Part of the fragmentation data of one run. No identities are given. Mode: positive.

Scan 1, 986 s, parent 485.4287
HIGH, over 20% | 59.0611,485.4227,485.4290

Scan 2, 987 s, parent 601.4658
HIGH, over 20% | 601.4653,601.4722
MID, 5 to 20% | 592.9267

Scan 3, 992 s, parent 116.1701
HIGH, over 20% | 74.0992
LOW, up to 5% | 72.0832

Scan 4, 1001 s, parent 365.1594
HIGH, over 20% | 365.1577,365.1631
MID, 5 to 20% | 323.1708

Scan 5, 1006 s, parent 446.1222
HIGH, over 20% | 59.0608,405.2280,430.0835,446.1203

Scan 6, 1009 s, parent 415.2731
HIGH, over 20% | 415.2692,415.2750
MID, 5 to 20% | 59.0642

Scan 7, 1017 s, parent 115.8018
HIGH, over 20% | 74.0979
MID, 5 to 20% | 72.0819

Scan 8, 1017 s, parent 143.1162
HIGH, over 20% | 143.1149,143.1200
MID, 5 to 20% | 59.0642,84.0810,101.0950,101.1092,101.9563
LOW, up to 5% | 55.0551

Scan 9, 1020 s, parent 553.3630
HIGH, over 20% | 553.3607,553.3673
MID, 5 to 20% | 468.2019,495.2560

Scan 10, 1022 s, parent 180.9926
HIGH, over 20% | 122.9669,122.9700,122.9731,122.9778,122.9810,139.9931,139.9965,140.0015,163.9987,180.9914

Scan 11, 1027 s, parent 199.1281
HIGH, over 20% | 98.9739,111.1139,158.0078,158.0131,158.0166,199.1287

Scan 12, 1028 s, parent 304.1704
HIGH, over 20% | 111.1127,113.0587,113.0617,199.1647,199.1707,287.1496,287.2166,287.2238,304.1709

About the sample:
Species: Homo sapiens
Preparation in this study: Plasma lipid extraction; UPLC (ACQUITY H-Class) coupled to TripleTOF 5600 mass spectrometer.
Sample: material: plasma
Data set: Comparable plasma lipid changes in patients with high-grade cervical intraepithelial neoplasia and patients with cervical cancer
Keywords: Cervical cancer, Lipid metabolism
